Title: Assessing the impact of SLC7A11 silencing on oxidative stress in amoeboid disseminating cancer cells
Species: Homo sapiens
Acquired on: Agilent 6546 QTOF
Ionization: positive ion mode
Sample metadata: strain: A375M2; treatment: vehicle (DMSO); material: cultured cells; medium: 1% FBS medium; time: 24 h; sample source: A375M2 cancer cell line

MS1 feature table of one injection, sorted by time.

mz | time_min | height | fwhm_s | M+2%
423.006 | 4.16 | 1.3e4 | 4 | -
509.039 | 4.16 | 1.0e4 | 5 | -
241.078 | 4.16 | 7.4e3 | 6 | -
195.001 | 4.16 | 7.1e3 | 6 | -
281.123 | 4.16 | 6.4e3 | 6 | -
254.997 | 4.16 | 6.0e3 | 4 | -
657.117 | 4.16 | 5.9e3 | 5 | -
379.066 | 4.16 | 5.6e3 | 5 | -
448.084 | 4.16 | 5.4e3 | 4 | -
487.045 | 4.16 | 5.3e3 | 5 | -
367.029 | 4.16 | 5.3e3 | 6 | -
451.005 | 4.16 | 5.1e3 | 10 | -
214.001 | 4.16 | 5.1e3 | 10 | -
241.153 | 4.17 | 2.1e4 | 6 | -
284.006 | 4.17 | 1.9e4 | 6 | -
118.086 | 4.17 | 1.8e4 | 6 | -
311.006 | 4.17 | 1.5e4 | 12 | -
465.064 | 4.17 | 1.3e4 | 4 | -
503.022 | 4.17 | 1.3e4 | 6 | -
105.000 | 4.17 | 1.3e4 | 5 | -
134.044 | 4.17 | 1.2e4 | 5 | -
635.133 | 4.17 | 1.0e4 | 5 | -
248.030 | 4.17 | 9.9e3 | 5 | -
629.117 | 4.17 | 9.0e3 | 6 | -
465.076 | 4.17 | 8.3e3 | 4 | -
213.122 | 4.17 | 8.3e3 | 5 | -
775.064 | 4.17 | 7.1e3 | 5 | -
186.021 | 4.17 | 6.9e3 | 5 | -
313.149 | 4.17 | 6.3e3 | 8 | -
613.149 | 4.17 | 6.3e3 | 5 | -
781.081 | 4.17 | 5.3e3 | 6 | -
183.112 | 4.19 | 2.9e4 | 6 | -
197.127 | 4.19 | 2.9e4 | 12 | -
283.138 | 4.19 | 2.5e4 | 6 | -
817.133 | 4.19 | 2.3e4 | 6 | 25
237.133 | 4.19 | 1.7e4 | 7 | -
833.102 | 4.19 | 1.5e4 | 6 | 24
178.016 | 4.19 | 1.4e4 | 7 | -
1045.212 | 4.19 | 1.4e4 | 5 | 41
402.079 | 4.19 | 1.4e4 | 5 | -
731.101 | 4.19 | 1.1e4 | 5 | -
1067.193 | 4.19 | 1.0e4 | 5 | -
281.088 | 4.19 | 1.0e4 | 6 | -
258.143 | 4.19 | 9.7e3 | 7 | -
256.175 | 4.19 | 9.6e3 | 6 | -
175.118 | 4.19 | 8.6e3 | 5 | -
334.105 | 4.19 | 8.2e3 | 6 | -
303.070 | 4.19 | 7.3e3 | 6 | -
449.010 | 4.19 | 6.4e3 | 9 | -
577.031 | 4.19 | 6.2e3 | 7 | -
141.101 | 4.19 | 6.0e3 | 5 | -
701.051 | 4.19 | 5.9e3 | 8 | -
204.031 | 4.19 | 5.2e3 | 4 | -
259.073 | 4.21 | 3.3e4 | 7 | -
1023.231 | 4.21 | 2.6e4 | 5 | 40
811.115 | 4.21 | 2.5e4 | 6 | 30
751.190 | 4.21 | 2.3e4 | 5 | 23
209.058 | 4.21 | 2.0e4 | 7 | -
235.073 | 4.21 | 1.8e4 | 6 | -
839.117 | 4.21 | 1.6e4 | 6 | 24
1039.198 | 4.21 | 1.5e4 | 5 | -
167.995 | 4.21 | 1.3e4 | 5 | -
355.042 | 4.21 | 1.1e4 | 6 | -
233.058 | 4.21 | 1.1e4 | 7 | -
1061.176 | 4.21 | 1.0e4 | 5 | -
158.092 | 4.21 | 1.0e4 | 6 | -
1001.251 | 4.21 | 9.8e3 | 5 | -
555.048 | 4.21 | 9.1e3 | 6 | -
668.116 | 4.21 | 8.6e3 | 4 | -
1083.158 | 4.21 | 8.5e3 | 6 | -
121.990 | 4.21 | 8.0e3 | 6 | -
116.070 | 4.21 | 7.6e3 | 8 | -
1105.142 | 4.21 | 7.5e3 | 6 | -
1089.172 | 4.21 | 7.4e3 | 6 | -
1111.159 | 4.21 | 7.0e3 | 6 | -
174.110 | 4.21 | 6.5e3 | 6 | -
805.108 | 4.21 | 6.4e3 | 6 | -
140.001 | 4.21 | 6.3e3 | 9 | -
431.058 | 4.21 | 5.9e3 | 6 | -
1099.126 | 4.21 | 5.4e3 | 5 | -
951.268 | 4.22 | 2.7e4 | 5 | -
181.096 | 4.22 | 2.5e4 | 12 | -
173.091 | 4.22 | 2.4e4 | 7 | -
370.102 | 4.22 | 2.3e4 | 17 | -
257.055 | 4.22 | 2.1e4 | 5 | -
701.207 | 4.22 | 1.8e4 | 5 | -
827.083 | 4.22 | 1.7e4 | 6 | 30
304.987 | 4.22 | 1.4e4 | 9 | -
450.989 | 4.22 | 1.1e4 | 9 | -
203.221 | 4.22 | 9.3e3 | 7 | -
583.048 | 4.22 | 8.4e3 | 8 | -
715.038 | 4.22 | 7.9e3 | 6 | -
343.232 | 4.22 | 6.7e3 | 16 | -
225.017 | 4.22 | 6.4e3 | 10 | -
1077.143 | 4.22 | 5.5e3 | 5 | -
486.960 | 4.22 | 5.1e3 | 12 | -
100.038 | 4.24 | 3.4e4 | 6 | -
127.086 | 4.24 | 3.3e4 | 9 | -
739.154 | 4.24 | 2.9e4 | 6 | 16
473.116 | 4.24 | 2.2e4 | 6 | 25
127.050 | 4.24 | 2.2e4 | 7 | -
101.070 | 4.24 | 1.8e4 | 8 | -
464.978 | 4.24 | 1.7e4 | 7 | -
224.072 | 4.24 | 1.7e4 | 10 | -
143.117 | 4.24 | 1.2e4 | 10 | -
100.075 | 4.24 | 8.1e3 | 11 | -
505.066 | 4.24 | 7.6e3 | 5 | -
777.101 | 4.24 | 7.0e3 | 5 | -
495.098 | 4.24 | 6.8e3 | 6 | -
783.117 | 4.24 | 6.7e3 | 4 | -
159.075 | 4.24 | 6.0e3 | 6 | -
723.177 | 4.24 | 5.8e3 | 4 | -
761.125 | 4.24 | 5.2e3 | 4 | -
511.075 | 4.26 | 2.0e4 | 7 | -
156.092 | 4.26 | 1.8e4 | 8 | -
423.134 | 4.26 | 1.4e4 | 6 | -
153.101 | 4.26 | 1.2e4 | 9 | -
227.033 | 4.26 | 1.1e4 | 9 | -
517.092 | 4.26 | 1.0e4 | 7 | -
401.006 | 4.26 | 1.0e4 | 8 | -
727.117 | 4.26 | 6.7e3 | 5 | -
733.136 | 4.26 | 5.9e3 | 5 | -
860.145 | 4.26 | 5.8e3 | 5 | -
237.083 | 4.27 | 3.0e4 | 7 | -
461.093 | 4.27 | 1.3e4 | 7 | -
616.099 | 4.27 | 8.1e3 | 7 | -
286.053 | 4.27 | 6.6e3 | 7 | -
269.059 | 4.27 | 5.9e3 | 27 | -
594.107 | 4.27 | 5.7e3 | 7 | -
337.009 | 4.27 | 5.6e3 | 7 | -
445.116 | 4.27 | 5.2e3 | 7 | -
610.082 | 4.29 | 2.0e4 | 7 | 17
414.995 | 4.29 | 1.3e4 | 9 | -
304.065 | 4.29 | 1.2e4 | 8 | -
194.043 | 4.29 | 1.2e4 | 9 | -
632.063 | 4.29 | 5.9e3 | 6 | -
261.023 | 4.29 | 5.9e3 | 10 | -
436.975 | 4.29 | 5.7e3 | 12 | -
240.048 | 4.29 | 5.4e3 | 10 | -
544.121 | 4.29 | 5.3e3 | 5 | -
560.100 | 4.31 | 1.9e4 | 7 | -
212.052 | 4.31 | 1.7e4 | 8 | -
258.059 | 4.31 | 7.3e3 | 11 | -
276.069 | 4.31 | 6.3e3 | 11 | -
166.071 | 4.31 | 5.3e3 | 13 | -
388.020 | 4.32 | 8.9e3 | 11 | -
166.016 | 4.32 | 7.0e3 | 15 | -
681.088 | 4.32 | 6.6e3 | 6 | -
535.985 | 4.32 | 6.5e3 | 14 | -
665.121 | 4.32 | 5.2e3 | 9 | -
366.038 | 4.34 | 2.6e4 | 10 | -
360.022 | 4.34 | 2.2e4 | 10 | -
524.189 | 4.34 | 2.2e4 | 24 | 9
382.005 | 4.36 | 6.6e3 | 12 | -
134.026 | 4.37 | 1.1e4 | 22 | -
328.269 | 4.41 | 3.3e4 | 41 | -
112.111 | 4.41 | 2.6e4 | 38 | -
119.056 | 4.44 | 8.0e3 | 20 | -
117.057 | 4.44 | 5.8e3 | 22 | -
105.044 | 4.46 | 1.7e4 | 20 | -
103.053 | 4.46 | 1.4e4 | 19 | 11
136.930 | 4.46 | 1.3e4 | 70 | -
329.272 | 4.46 | 8.5e3 | 42 | -
121.064 | 4.47 | 2.7e4 | 22 | -
226.044 | 4.47 | 1.8e4 | 20 | -
221.017 | 4.47 | 1.6e4 | 22 | -
327.078 | 4.47 | 1.5e4 | 21 | 16
204.062 | 4.47 | 9.7e3 | 18 | -
182.080 | 4.49 | 3.0e4 | 21 | -
118.064 | 4.49 | 1.8e4 | 19 | -
109.064 | 4.49 | 1.1e4 | 22 | -
107.048 | 4.51 | 2.1e4 | 19 | -
112.038 | 4.51 | 5.6e3 | 25 | -
280.090 | 4.52 | 3.3e4 | 19 | -
137.059 | 4.52 | 1.1e4 | 18 | -
361.182 | 4.52 | 7.1e3 | 25 | -
207.042 | 4.52 | 6.2e3 | 21 | -
482.952 | 4.52 | 5.9e3 | 31 | -
128.070 | 4.54 | 2.4e4 | 33 | -
157.096 | 4.54 | 2.2e4 | 29 | -
108.080 | 4.54 | 5.8e3 | 16 | -
220.027 | 4.56 | 9.1e3 | 22 | -
231.096 | 4.57 | 2.9e4 | 43 | -
203.222 | 4.57 | 1.0e4 | 38 | -
269.043 | 4.57 | 7.0e3 | 19 | -
395.989 | 4.57 | 5.2e3 | 27 | -
465.316 | 4.59 | 3.4e4 | 24 | 7
167.080 | 4.59 | 9.3e3 | 32 | -
213.085 | 4.62 | 1.4e4 | 31 | -
302.890 | 4.66 | 8.5e3 | 62 | -
445.006 | 4.67 | 1.2e4 | 38 | -
126.127 | 4.67 | 6.5e3 | 40 | -
466.986 | 4.72 | 7.1e3 | 39 | -
200.928 | 4.84 | 6.8e3 | 122 | -
278.905 | 4.89 | 5.6e3 | 90 | -
484.274 | 4.94 | 1.4e4 | 5 | -
340.269 | 4.94 | 1.1e4 | 5 | -
348.068 | 4.94 | 6.6e3 | 4 | -
152.056 | 4.96 | 7.1e3 | 7 | -
174.877 | 4.96 | 5.1e3 | 61 | -
